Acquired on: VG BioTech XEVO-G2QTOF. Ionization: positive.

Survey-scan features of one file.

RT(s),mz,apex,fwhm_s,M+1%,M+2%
21,145.954,1.9e2,5,-,-
21,130.004,1.6e2,6,-,-
21,117.936,2.8e2,8,-,-
21,147.931,1.6e2,4,-,-
21,169.976,1.4e2,4,-,-
21,241.884,1.4e2,2,-,-
22,130.008,2.0e2,5,-,-
22,154.967,1.7e2,4,-,-
23,159.965,2.8e2,2,-,-
24,107.953,1.3e2,2,-,-
24,182.961,1.6e2,4,-,-
25,149.931,1.3e2,7,-,-
25,171.991,2.2e2,2,-,-
26,156.964,2.3e2,11,-,-
26,97.968,2.2e2,1,-,-
26,117.933,3.4e2,9,-,-
26,154.968,1.3e2,2,-,-
26,159.968,4.0e2,7,-,-
27,130.006,1.6e2,2,-,-
28,136.951,1.3e2,4,-,-
30,163.941,3.6e2,6,-,-
30,142.960,2.3e2,8,-,-
31,139.966,1.6e2,3,-,-
32,163.940,4.2e2,13,-,-
32,153.126,1.4e2,2,-,-
32,184.985,2.7e2,8,-,-
33,145.954,1.5e2,3,-,-
33,145.930,3.3e2,2,-,-
33,161.968,1.4e2,7,-,-
34,97.968,1.5e2,3,-,-
34,107.949,2.2e2,2,-,-
35,130.008,2.4e2,1,-,-
35,147.927,1.7e2,2,-,-
35,145.924,1.4e2,4,-,-
35,96.960,2.3e2,5,-,-
35,118.940,1.9e2,2,-,-
35,154.966,1.3e2,2,-,-
35,184.990,1.5e2,3,-,-
35,161.972,1.4e2,2,-,-
36,117.930,2.2e2,6,-,-
36,142.958,1.4e2,5,-,-
36,223.065,1.3e2,4,-,-
36,159.966,3.7e2,7,-,-
37,128.971,1.6e2,6,-,-
37,139.964,2.0e2,5,-,-
38,112.957,1.5e2,4,-,-
38,136.950,1.5e2,5,-,-
40,156.967,1.8e2,5,-,-
40,184.986,2.7e2,5,16,-
40,161.968,1.4e2,6,-,-
40,118.941,2.8e2,2,-,-
41,145.932,1.4e2,3,-,-
41,107.949,1.4e2,5,-,-
43,203.919,2.1e2,4,-,-
44,82.538,5.7e2,3,-,-
44,68.981,5.5e2,3,-,-
44,227.985,4.5e2,3,-,-
44,158.012,3.8e2,3,-,-
44,115.987,3.8e2,3,-,-
44,107.001,3.7e2,3,-,-
44,149.953,2.6e2,5,-,-
44,123.040,2.2e2,6,-,-
44,94.546,1.9e2,5,-,-
44,66.019,1.7e2,3,-,-
44,213.917,1.4e2,4,-,-
52,175.119,3.6e2,6,-,-
55,173.022,4.3e2,5,-,-
56,140.993,6.1e2,8,-,-
56,476.161,5.4e2,6,-,-
56,203.050,2.6e2,8,-,-
56,305.996,2.6e2,8,-,-
56,117.055,2.0e2,10,-,-
56,294.011,1.8e2,8,-,-
57,139.038,5.8e2,6,-,-
57,109.028,5.7e2,7,-,-
57,723.194,5.4e2,4,-,-
57,204.089,5.4e2,8,-,-
57,306.008,4.9e2,7,-,-
57,99.044,4.6e2,5,-,-
57,69.033,4.5e2,4,-,-
57,351.074,4.5e2,8,-,-
57,279.043,4.4e2,5,-,-
57,141.018,4.3e2,7,-,-
57,140.996,4.2e2,6,-,-
57,836.134,3.8e2,4,-,-
57,147.067,3.6e2,8,-,-
57,186.074,3.6e2,8,-,-
57,494.011,3.0e2,5,-,-
57,265.019,2.4e2,8,-,-
57,215.141,2.2e2,7,-,-
58,124.039,5.0e2,8,-,-
58,174.077,4.4e2,8,-,-
58,143.034,3.8e2,12,-,-
58,161.044,3.2e2,9,-,-
58,162.076,3.2e2,9,-,-
58,486.041,3.0e2,7,-,-
58,168.989,2.6e2,10,-,-
58,130.086,2.1e2,8,-,-
58,482.105,1.8e2,7,-,-
58,123.058,1.7e2,8,-,-
59,337.091,4.9e2,8,-,-
59,72.081,4.7e2,6,-,-
59,517.006,4.6e2,5,-,-
59,160.108,4.6e2,6,-,-
59,405.013,3.5e2,7,-,-
59,368.000,3.1e2,5,-,-
60,260.998,2.5e2,7,-,-
60,486.024,2.1e2,9,-,-
60,322.966,1.8e2,6,-,-
63,143.125,2.5e2,9,-,-
63,101.023,2.2e2,9,-,-
63,216.970,2.2e2,5,-,-
63,206.105,1.9e2,12,-,-
63,228.121,1.8e2,9,-,-
64,171.028,2.8e2,10,-,-
64,344.094,1.8e2,4,-,-
64,233.986,1.8e2,9,-,-
64,173.059,1.7e2,6,-,-
65,150.979,2.0e2,13,-,-
65,161.047,1.7e2,3,-,-
65,286.915,1.6e2,3,-,-
65,134.041,1.3e2,3,-,-
65,172.059,3.7e2,10,-,-
65,405.002,2.7e2,2,-,-
66,141.961,2.6e2,6,-,-
66,231.966,1.6e2,7,-,-
66,168.993,1.5e2,7,-,-
66,206.956,3.2e2,3,-,-
66,101.024,2.7e2,6,-,-
66,393.983,2.3e2,4,-,-
66,382.087,2.1e2,2,-,-
66,203.956,1.8e2,2,-,-
66,333.964,1.7e2,3,-,-
67,322.972,4.6e2,4,-,-
67,159.946,3.0e2,5,-,-
67,171.030,2.3e2,6,-,-
67,226.068,1.6e2,3,-,-
67,217.950,1.4e2,5,-,-
67,307.093,1.4e2,3,-,-
67,229.973,2.0e2,4,-,-
67,368.010,1.8e2,5,-,-
67,278.940,1.7e2,4,-,-
68,89.023,3.0e2,5,-,-
68,275.981,2.3e2,4,-,-
68,128.951,2.3e2,9,-,-
68,113.964,2.3e2,7,-,-
68,324.971,1.5e2,3,-,-
68,203.951,1.5e2,2,-,-
69,174.081,2.2e2,2,-,-
69,177.956,1.6e2,10,-,-
69,382.082,1.4e2,2,-,-
69,251.069,4.2e2,2,-,-
69,188.088,2.1e2,2,-,-
69,169.977,1.7e2,5,-,-
69,261.004,1.6e2,6,-,-
69,114.971,1.3e2,4,-,-
69,116.072,3.5e2,2,-,-
69,275.994,1.6e2,4,-,-
69,300.047,1.3e2,3,-,-
69,251.066,2.3e2,4,-,-
69,321.956,1.5e2,3,-,-
69,210.922,1.4e2,4,-,-
69,216.969,1.4e2,2,-,-
70,189.041,4.5e2,3,-,-
70,405.014,1.5e2,4,-,-
70,143.039,1.3e2,6,-,-
70,188.092,4.9e2,6,-,-
70,205.033,2.6e2,4,-,-
70,140.996,2.6e2,2,-,-
70,150.058,4.6e2,5,-,-
70,130.047,2.8e2,3,-,-
70,131.033,2.6e2,7,-,-
72,130.963,3.1e2,4,-,-
72,246.094,2.2e2,4,-,-
72,356.159,1.7e2,5,-,-
72,349.957,1.4e2,3,-,-
72,162.076,2.3e2,8,-,-
72,133.034,1.5e2,3,-,-
72,200.957,1.8e2,4,-,-
72,142.086,1.7e2,4,-,-
73,174.073,3.2e2,2,-,-
73,146.083,1.4e2,4,-,-
73,335.935,1.3e2,4,-,-
73,230.992,3.7e2,6,-,-
73,72.081,3.6e2,5,-,-
73,186.998,2.8e2,5,-,-
73,259.959,1.4e2,2,-,-
73,141.959,3.8e2,8,-,-
73,85.029,2.2e2,1,-,-
73,309.083,1.9e2,2,-,-
73,133.030,1.8e2,5,-,-
73,189.037,4.1e2,2,-,-
73,143.030,1.6e2,4,-,-
74,147.030,3.9e2,2,-,-
74,128.951,3.5e2,5,-,-
74,124.039,2.9e2,3,-,-
74,142.085,1.6e2,2,-,-
74,146.089,1.6e2,3,-,-
74,161.044,1.6e2,7,-,-
74,179.936,1.3e2,5,-,-
74,141.955,4.1e2,6,-,-
74,114.969,1.7e2,4,-,-
75,189.040,5.5e2,8,-,-
75,116.071,2.6e2,3,-,-
75,85.029,2.0e2,1,-,-
75,130.966,4.3e2,15,-,-
75,150.062,2.0e2,3,-,-
75,343.916,1.9e2,2,-,-
75,275.996,1.4e2,3,-,-
75,130.089,1.4e2,4,-,-
75,264.108,1.3e2,3,-,-
76,217.952,2.4e2,4,-,-
76,113.964,2.2e2,2,-,-
76,391.969,1.4e2,4,-,-
76,263.019,4.3e2,4,-,-
76,203.054,1.4e2,3,-,-
76,263.957,5.0e2,6,-,-
76,98.983,2.6e2,4,-,-
76,158.017,2.0e2,3,-,-
76,140.003,1.6e2,2,-,-
77,230.991,5.9e2,5,-,-
77,175.024,4.7e2,5,-,-
77,145.053,1.6e2,5,-,-
78,160.060,4.3e2,4,-,-
78,70.065,2.9e2,2,-,-
78,348.066,2.7e2,6,-,-
78,381.072,2.5e2,5,-,-
78,246.098,2.4e2,6,-,-
78,142.086,3.9e2,2,-,-
78,307.097,3.8e2,5,-,-
78,130.022,2.0e2,7,-,-
78,348.081,1.6e2,5,-,-
78,437.957,1.5e2,10,-,-
78,240.108,2.4e2,4,-,-
79,205.034,6.1e2,6,-,-
79,381.081,3.2e2,5,-,-
79,261.006,1.8e2,7,-,-
81,82.029,5.4e2,7,-,-
81,100.040,5.1e2,5,-,-
81,245.080,3.7e2,4,-,-
81,509.041,1.6e2,7,-,-
82,133.031,5.6e2,7,-,-
82,277.028,5.1e2,13,-,-
82,226.071,4.0e2,8,-,-
82,343.115,2.3e2,6,-,-
82,345.135,1.8e2,6,-,-
82,311.098,1.6e2,6,-,-
82,150.979,1.3e2,5,-,-
82,335.069,4.2e2,5,-,-
82,202.954,3.3e2,7,-,-
82,340.086,1.5e2,7,-,-
83,382.017,1.9e2,14,-,-
83,346.048,1.8e2,6,-,-
83,262.999,1.4e2,4,-,-
84,230.992,3.6e2,5,-,-
84,346.041,2.8e2,6,-,-
84,291.066,2.1e2,6,-,-
84,290.080,2.0e2,5,-,-
84,143.959,1.6e2,7,-,-
84,149.930,1.5e2,7,-,-
85,251.069,5.8e2,5,-,-
85,427.019,1.6e2,9,-,-
86,128.948,2.4e2,5,-,-
86,426.010,2.2e2,6,-,-
86,245.056,2.1e2,7,-,-
86,233.983,2.4e2,7,-,-
87,347.141,3.9e2,7,-,-
87,137.060,2.5e2,5,-,-
87,198.149,1.6e2,9,-,-
87,154.088,1.3e2,8,-,-
89,140.007,1.6e2,8,-,-
89,262.995,1.5e2,6,-,-
90,335.944,4.9e2,5,-,-
90,193.036,1.4e2,15,-,-
90,230.988,6.0e2,6,-,-
90,381.077,3.7e2,12,-,-
90,215.016,2.8e2,3,-,-
90,188.098,2.7e2,7,-,-
90,287.980,2.4e2,4,-,-
90,140.002,2.3e2,3,-,-
90,146.081,2.1e2,6,-,-
90,426.016,1.6e2,5,-,-
90,256.136,1.3e2,5,-,-
91,201.958,2.6e2,8,-,-
91,440.986,1.7e2,6,-,-
91,112.015,1.3e2,4,-,-
92,438.977,5.2e2,7,-,-
92,394.993,2.1e2,3,-,-
92,215.020,1.6e2,6,-,-
92,382.024,1.4e2,6,-,-
92,263.006,1.3e2,7,-,-
92,130.020,2.6e2,16,-,-
92,282.118,2.0e2,3,-,-
92,344.087,1.3e2,7,-,-
93,201.954,3.2e2,9,-,-
93,291.950,2.6e2,13,-,-
93,113.963,1.5e2,13,-,-
93,128.952,2.4e2,5,-,-
93,263.002,1.6e2,2,-,-
94,235.007,1.6e2,3,-,-
94,282.125,1.4e2,2,-,-
94,186.998,1.6e2,4,-,-
95,146.080,1.4e2,4,-,-
95,160.105,4.8e2,2,-,-
95,277.033,2.4e2,7,-,-
95,127.041,1.8e2,3,-,-
95,664.117,1.4e2,6,-,-
97,113.963,2.4e2,3,-,-
97,136.078,2.4e2,3,-,-
98,130.049,3.7e2,8,-,-
98,143.961,1.7e2,4,-,-
98,188.098,3.9e2,2,-,-
98,256.129,2.1e2,5,-,-
98,143.957,2.1e2,3,-,-
98,123.056,2.6e2,1,-,-
98,256.133,2.2e2,4,-,-
98,241.156,1.6e2,2,-,-
98,201.960,1.4e2,2,-,-
98,114.970,1.3e2,2,-,-
99,393.981,2.1e2,1,-,-
99,147.932,1.4e2,3,-,-
99,182.984,1.4e2,4,-,-
99,136.071,1.3e2,2,-,-
99,179.046,1.3e2,1,-,-
99,153.130,1.7e2,2,-,-
99,256.137,1.4e2,1,-,-
99,344.095,3.4e2,5,-,-
100,381.082,2.1e2,2,-,-
100,145.050,1.6e2,1,-,-
100,96.958,1.4e2,1,-,-
100,130.966,6.1e2,5,-,-
100,381.074,2.0e2,1,-,-
100,123.053,1.5e2,1,-,-
100,159.970,1.3e2,3,-,-
100,165.054,2.6e2,1,-,-
100,98.985,1.8e2,4,-,-
100,241.159,1.8e2,1,-,-
100,182.983,2.2e2,1,-,-
100,335.952,1.5e2,1,-,-
101,130.049,4.1e2,4,-,-
101,186.954,2.0e2,1,-,-
101,174.076,1.4e2,4,-,-
101,263.960,1.4e2,3,-,-
101,230.998,2.1e2,1,-,-
101,123.054,1.3e2,2,-,-
101,160.104,1.3e2,1,-,-
101,128.950,4.5e2,16,-,-
102,335.946,2.2e2,2,-,-
102,130.009,1.9e2,2,-,-
102,159.963,1.3e2,1,-,-
102,166.087,1.3e2,1,-,-
103,114.056,2.2e2,3,-,-
103,189.038,1.8e2,4,-,-
103,277.067,1.4e2,2,-,-
103,241.151,2.0e2,2,-,-
103,148.058,1.9e2,4,-,-
104,113.963,2.0e2,3,-,-
104,188.090,1.8e2,4,-,-
104,333.132,2.3e2,5,-,-
104,335.938,1.6e2,2,-,-
104,171.993,1.5e2,14,-,-
104,139.052,1.5e2,2,-,-
104,277.029,1.3e2,4,-,-
105,116.070,2.5e2,2,-,-
105,289.976,1.3e2,5,-,-
105,183.088,2.8e2,4,-,-
105,85.028,1.4e2,4,-,-
105,277.072,3.7e2,4,-,-
105,292.030,1.8e2,5,-,-
106,147.046,2.0e2,5,-,-
106,183.079,1.9e2,5,-,-
106,145.049,1.7e2,4,-,-
106,130.007,1.6e2,6,-,-
107,136.074,5.6e2,3,-,-
107,84.045,1.5e2,4,-,-
107,73.029,1.4e2,4,-,-
107,203.085,1.4e2,5,-,-
108,166.071,5.2e2,6,-,-
108,476.121,1.5e2,3,-,-
108,230.984,1.4e2,6,-,-
109,170.044,3.3e2,5,-,-
109,414.233,1.3e2,4,-,-
110,130.086,4.0e2,5,-,-
110,328.130,2.3e2,5,-,-
110,147.931,1.8e2,2,-,-
110,122.066,3.0e2,4,-,-
110,278.122,1.6e2,4,-,-
111,184.987,1.8e2,7,-,-
111,381.083,1.7e2,6,-,-
111,114.970,1.5e2,8,-,-
111,307.582,4.9e2,7,-,-
111,181.054,2.4e2,7,-,-
111,156.068,1.6e2,5,-,-
111,136.062,3.8e2,3,-,-
111,318.124,1.8e2,2,-,-
111,130.084,1.7e2,2,-,-
112,182.983,2.2e2,9,-,-
112,399.071,1.3e2,3,-,-
112,157.015,1.3e2,6,-,-
112,176.036,2.9e2,5,-,-
